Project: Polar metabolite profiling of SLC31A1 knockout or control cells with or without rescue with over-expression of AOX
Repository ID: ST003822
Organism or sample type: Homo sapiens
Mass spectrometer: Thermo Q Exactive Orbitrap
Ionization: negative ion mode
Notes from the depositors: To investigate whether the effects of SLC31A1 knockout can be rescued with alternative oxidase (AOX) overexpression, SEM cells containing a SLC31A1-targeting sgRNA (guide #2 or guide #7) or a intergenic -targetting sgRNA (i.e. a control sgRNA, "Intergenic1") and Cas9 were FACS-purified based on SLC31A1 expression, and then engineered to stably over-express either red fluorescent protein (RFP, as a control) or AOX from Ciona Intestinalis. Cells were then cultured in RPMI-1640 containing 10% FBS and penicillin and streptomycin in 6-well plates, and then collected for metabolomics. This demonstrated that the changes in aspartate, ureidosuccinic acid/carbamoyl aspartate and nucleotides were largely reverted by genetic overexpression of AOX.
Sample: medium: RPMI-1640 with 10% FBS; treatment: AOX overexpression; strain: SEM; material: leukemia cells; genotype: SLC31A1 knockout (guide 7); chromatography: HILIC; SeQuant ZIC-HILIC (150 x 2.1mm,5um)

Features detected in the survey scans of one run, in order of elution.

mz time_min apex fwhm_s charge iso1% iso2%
431.048 12.37 1.6e5 23 1 23 -
356.027 12.37 8.4e4 17 - - -
611.114 12.37 8.5e4 18 1 32 -
383.047 12.40 2.9e5 25 1 14 -
249.026 12.40 1.9e5 12 - - -
229.977 12.40 1.6e5 62 - - -
154.004 12.40 1.2e5 25 - - -
257.982 12.40 1.0e5 3 - - -
317.052 12.40 1.0e5 26 - - -
509.080 12.40 8.1e4 18 - - -
463.075 12.40 7.7e4 22 - - -
405.068 12.43 1.6e5 55 - - -
487.095 12.43 7.7e4 14 1 29 -
313.040 12.43 6.6e4 13 - - -
185.112 12.45 1.0e5 352 - - -
216.015 12.48 7.1e5 20 1 7 -
312.037 12.48 4.4e5 15 - - -
451.074 12.48 3.1e5 51 - - -
172.026 12.48 2.5e5 26 - - -
371.027 12.48 1.9e5 16 - - -
189.041 12.48 1.1e5 35 - - -
197.997 12.48 7.9e4 17 - - -
427.054 12.50 1.3e5 22 1 21 -
154.003 12.50 9.9e4 14 - - -
199.008 12.50 7.7e4 54 - - -
99.009 12.53 6.3e5 273 - - -
87.009 12.53 5.5e5 190 - - -
261.026 12.53 4.5e5 32 - - -
565.105 12.53 1.3e5 35 - - -
235.046 12.53 7.0e4 33 - - -
391.053 12.55 1.2e5 51 - - -
128.035 12.55 7.4e5 8 - - -
75.009 12.55 5.7e5 336 - - -
143.035 12.55 6.7e4 170 - - -
361.042 12.57 5.4e5 17 - - -
437.058 12.57 9.9e4 29 - - -
387.058 12.58 2.3e5 24 1 17 -
381.032 12.58 1.6e5 14 - - -
309.047 12.58 1.6e5 25 1 7 -
154.003 12.58 9.9e4 19 - - -
114.056 12.61 7.3e4 153 - - -
175.017 12.61 7.0e4 17 - - -
175.031 12.61 6.7e4 14 - - -
353.037 12.63 3.6e5 11 - - -
567.123 12.63 7.8e4 23 1 35 -
515.090 12.65 2.7e5 36 1 27 -
185.009 12.66 1.3e5 25 - - -
477.069 12.68 7.3e4 10 - - -
285.026 12.68 1.3e5 22 - - -
579.029 12.68 9.4e4 11 1 15 -
159.894 12.68 7.4e4 45 - - -
369.009 12.71 1.3e5 14 1 22 -
162.894 12.71 1.1e5 39 - - -
160.893 12.71 7.9e4 37 - - -
166.999 12.71 7.1e4 23 - - -
187.966 12.73 3.5e5 14 - - -
143.976 12.73 1.4e5 14 - - -
240.871 12.75 7.6e4 34 - - -
156.895 12.76 7.4e4 26 - - -
347.004 12.76 6.9e4 19 - - -
345.059 12.78 9.8e4 13 1 11 -
231.015 12.79 7.7e5 14 1 9 3
159.030 12.79 6.7e5 14 1 7 -
245.031 12.79 3.0e5 17 1 10 -
231.051 12.79 1.3e5 19 - - -
493.064 12.79 9.8e4 32 - - -
303.036 12.81 2.8e5 52 - - -
581.101 12.81 8.6e4 60 - - -
477.090 12.86 7.4e4 22 1 17 -
169.015 12.86 6.0e5 19 1 8 -
187.025 12.86 2.6e5 19 - - -
537.104 12.86 2.1e5 17 1 24 -
379.034 12.86 7.4e4 14 - - -
518.090 12.86 7.4e4 19 - - -
219.015 12.89 2.5e5 26 - - -
157.014 12.89 2.3e5 29 - - -
137.036 12.89 1.5e5 383 - - -
297.047 12.89 1.1e5 19 - - -
139.004 12.89 1.0e5 76 - - -
215.998 12.89 9.3e4 15 - - -
349.042 12.91 2.8e5 36 - - -
142.999 12.91 2.8e5 94 - - -
73.030 12.91 1.8e5 20 - - -
124.988 12.91 9.0e4 17 - - -
101.024 12.94 7.0e5 23 - - -
210.986 12.94 1.3e5 17 - - -
379.016 12.96 8.2e4 12 - - -
307.031 13.04 4.0e5 15 1 14 -
659.094 13.07 1.1e5 14 1 37 -
370.956 13.09 1.2e5 17 1 10 -
367.053 13.09 2.4e5 29 - - -
292.978 13.09 1.4e5 20 - - -
365.037 13.12 1.7e5 18 - - -
293.052 13.12 1.2e5 29 1 8 -
72.993 13.12 1.2e5 23 - - -
257.982 13.12 7.9e4 3 - - -
140.983 13.15 1.3e5 15 - - -
148.986 13.15 6.9e4 26 - - -
89.025 13.17 7.6e5 102 - - -
343.031 13.19 9.6e4 19 1 20 -
